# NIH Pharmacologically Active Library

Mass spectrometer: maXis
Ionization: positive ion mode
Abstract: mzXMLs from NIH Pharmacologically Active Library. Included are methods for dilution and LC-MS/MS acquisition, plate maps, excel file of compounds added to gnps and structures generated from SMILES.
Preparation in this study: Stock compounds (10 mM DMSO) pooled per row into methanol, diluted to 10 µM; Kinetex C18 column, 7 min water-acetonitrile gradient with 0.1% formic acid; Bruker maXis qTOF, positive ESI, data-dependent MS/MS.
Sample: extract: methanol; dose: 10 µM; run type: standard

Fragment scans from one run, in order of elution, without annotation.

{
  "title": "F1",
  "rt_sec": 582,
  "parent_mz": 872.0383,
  "Mz": [160.1150,280.8351,318.3311,346.4054,368.9187,438.7871,444.1356,530.1224,539.7152,545.2501,581.2286,594.6734,607.4230,609.6766,649.8479,693.6576,736.4636,753.8760,797.4960,829.9816,830.9672],
  "I": [5,39,12,37,38,35,44,24,28,45,39,35,42,15,43,28,48,55,41,100,31]
}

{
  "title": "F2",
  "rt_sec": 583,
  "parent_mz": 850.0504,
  "Mz": [175.9977,247.9298,256.9799,260.8903,319.9346,329.9548,339.0218,426.6980,432.9161,471.9547,472.9596,563.9710,580.7969,582.5394,587.9656,614.0731,655.9698,666.8581,675.6395,675.9822,677.9792,760.8542,807.8488,808.0056,808.0959,809.0180,809.6204,810.0001],
  "I": [16,13,14,15,16,15,15,13,14,16,14,22,14,17,21,16,15,14,15,26,14,14,15,100,19,39,14,14]
}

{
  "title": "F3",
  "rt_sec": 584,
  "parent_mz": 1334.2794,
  "Mz": [147.9048,189.0118,202.0541,301.1299,314.2888,376.8395,379.7234,413.1619,413.2647,414.2707,415.2723,419.3299,657.8125,669.9145,685.7182,707.6128,790.0440,813.0104,815.0603,820.6611,829.9579,904.6012,1034.4125,1060.9922,1106.6786,1108.9309,1122.7527,1161.3446],
  "I": [8,9,6,9,13,13,6,8,100,14,6,6,9,10,8,6,6,5,6,5,9,5,8,7,7,8,7,9]
}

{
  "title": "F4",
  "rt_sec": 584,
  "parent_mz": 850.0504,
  "Mz": [167.0757,173.9809,228.0414,235.9685,248.9211,279.9420,285.0197,316.9371,319.9394,339.2307,420.5045,431.9406,441.9782,522.1880,543.9683,563.9929,582.3760,588.6705,630.1866,634.7214,649.6705,651.7775,655.9506,676.6021,679.6548,696.0815,807.9943,809.0057],
  "I": [15,13,13,14,12,13,14,12,11,12,15,11,11,13,11,16,12,14,16,13,13,17,19,13,14,14,100,29]
}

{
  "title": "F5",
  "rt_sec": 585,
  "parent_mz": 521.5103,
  "Mz": [172.9639,175.9950,208.9671,223.9722,238.0244,244.9273,249.0059,251.8468,298.8834,317.8129,333.2238,334.7660,339.9546,342.2433,348.8509,348.9698,357.9462,359.7710,365.7794,376.4185,402.9623,403.8657,446.7484,453.9411,454.9339,493.8886,518.3702,519.1408],
  "I": [80,62,67,71,75,76,96,58,60,60,64,64,76,78,76,82,55,100,65,98,71,89,58,73,56,58,55,69]
}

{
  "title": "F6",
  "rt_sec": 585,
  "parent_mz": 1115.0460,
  "Mz": [113.8766,176.0206,182.9834,192.0198,194.0354,194.0689,194.1798,195.0350,196.0369,197.0889,300.1785,557.0621,610.9109,629.2327,772.9743,791.7007,848.5697,870.7615,903.7693,922.0021,935.4788,963.0045,973.8494,996.4690,1004.8929],
  "I": [16,16,7,12,100,15,5,15,47,12,15,18,14,15,14,12,14,12,7,10,8,15,12,9,9]
}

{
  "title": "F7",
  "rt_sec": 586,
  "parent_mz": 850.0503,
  "Mz": [236.9510,247.9392,287.7851,320.9108,346.9984,372.9091,388.9904,411.9371,460.9680,523.9587,543.9646,544.7113,582.9670,604.6110,635.9818,644.5166,655.9864,656.9655,667.3362,675.9781,677.0009,677.6074,693.9985,735.9077,808.0058,808.1147,808.9659,809.0079],
  "I": [13,12,18,16,16,14,14,14,15,12,15,14,14,14,23,16,12,12,13,22,15,17,16,12,100,23,28,45]
}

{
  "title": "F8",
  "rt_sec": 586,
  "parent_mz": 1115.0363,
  "Mz": [48.0468,52.0547,107.0663,176.0241,178.0233,190.0063,191.0695,194.0024,194.0346,195.0449,196.0321,197.0305,197.1084,202.0174,204.0332,212.0135,294.2051,362.9377,565.1427,578.4203,804.7688,808.0073,913.8011,922.0018,942.4619,974.3900,1002.0055,1053.2917],
  "I": [8,12,7,14,13,11,7,10,100,9,71,9,12,11,13,11,8,10,9,14,6,6,8,10,9,12,6,7]
}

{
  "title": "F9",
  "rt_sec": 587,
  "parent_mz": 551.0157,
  "Mz": [95.0820,103.1346,113.9659,115.9354,115.9615,117.9594,118.9572,166.9432,168.9512,229.9177,247.9863,275.8942,328.9543,339.9717,348.9588,369.2057,389.7917,401.8685,431.9575,442.8114,443.0041,472.7347,487.1579,509.1631,527.8522,541.8955,543.9500,545.9578],
  "I": [36,24,32,24,100,73,25,24,25,32,25,29,45,36,27,26,34,31,25,25,23,26,26,27,25,27,26,36]
}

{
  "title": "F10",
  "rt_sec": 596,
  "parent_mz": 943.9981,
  "Mz": [98.0607,99.9340,244.8775,364.8170,406.9875,421.4642,450.0442,468.8825,480.4904,498.4817,507.9870,541.2562,546.9525,598.4458,647.3087,651.7725,658.9616,712.6780,724.0401,734.9847,761.6835,770.0334,770.9671,902.0082,903.0038,921.5607,922.0221,943.9998],
  "I": [43,32,33,41,49,49,31,31,46,35,44,36,32,32,38,32,37,33,34,36,32,32,32,41,34,40,35,100]
}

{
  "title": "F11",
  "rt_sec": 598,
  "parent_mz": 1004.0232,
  "Mz": [409.4808,449.7951,454.9425,545.9244,626.7790,682.9954,704.6302,711.6530,712.7047,716.8444,741.6745,763.6898,774.6465,802.7997,819.9601,841.9850,882.0330,882.8252,921.9354,922.0079,925.5649,943.8007,943.9752,943.9929,945.0108,954.6233,960.0054,996.9468],
  "I": [56,43,43,44,46,25,38,48,31,29,58,39,39,29,35,52,26,33,24,58,27,39,75,100,88,27,43,30]
}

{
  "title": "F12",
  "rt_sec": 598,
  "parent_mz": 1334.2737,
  "Mz": [184.0646,198.7886,301.1388,350.8090,393.4387,409.4929,413.2669,414.2657,414.2770,415.2643,416.2586,431.2820,606.9771,629.2678,643.7944,654.6306,669.1989,702.7981,799.6336,845.9745,851.5526,872.0072,922.0098,923.0900,960.8812,977.9719,1163.7880,1255.1791],
  "I": [11,16,18,12,15,19,100,30,24,15,12,22,17,14,18,18,28,10,9,17,14,17,18,21,14,15,12,9]
}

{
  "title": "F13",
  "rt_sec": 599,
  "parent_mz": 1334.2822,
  "Mz": [219.0021,261.2152,276.2215,301.1483,413.2643,414.1862,414.2686,415.2713,485.3540,502.9040,717.7559,809.5582,811.0709,922.0031,943.7150,1073.5021,1131.7672,1139.6819,1159.3788,1161.6230,1203.0453,1205.8082,1292.4564],
  "I": [19,14,8,19,100,14,50,18,19,7,12,12,6,16,11,9,8,11,17,15,9,5,6]
}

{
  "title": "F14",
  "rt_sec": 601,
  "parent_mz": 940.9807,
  "Mz": [281.0154,377.2184,394.4500,423.8293,424.9855,438.4373,480.4818,489.4977,499.1619,507.4893,566.9564,588.0720,615.1095,650.6857,677.9749,706.6506,728.7284,752.5928,759.6143,770.6357,791.7850,796.6592,815.8847,897.9215,901.9717,903.9850,922.9087],
  "I": [28,50,100,69,59,34,60,62,26,83,43,59,66,59,57,59,66,57,40,53,55,48,43,43,40,57,71]
}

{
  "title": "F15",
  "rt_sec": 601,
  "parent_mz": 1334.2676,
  "Mz": [133.9825,154.0995,270.3225,289.0831,301.1380,386.8893,412.9962,413.2648,414.2793,415.2780,541.1498,587.8742,663.3526,667.1976,675.8105,689.9099,715.6514,738.8317,744.8542,878.5432,881.2944,937.5013,943.5500,943.9719,945.0301,1007.0206,1099.3551,1101.6858],
  "I": [13,15,18,15,11,9,17,100,25,9,17,13,8,10,9,11,14,9,12,8,19,12,13,13,12,9,13,8]
}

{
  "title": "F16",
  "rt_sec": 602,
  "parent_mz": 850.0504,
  "Mz": [288.0031,299.9323,320.9166,328.9744,368.9940,383.9457,408.6502,411.9359,429.9179,431.9429,449.9417,451.9518,452.9525,471.9752,523.9534,526.9689,543.9659,563.9682,571.2000,633.6932,648.2857,654.0654,655.9807,675.9830,693.6520,694.0151,808.0037,808.9969],
  "I": [11,16,13,11,29,11,13,11,12,11,11,12,22,35,16,13,12,14,11,11,12,12,13,42,15,13,100,11]
}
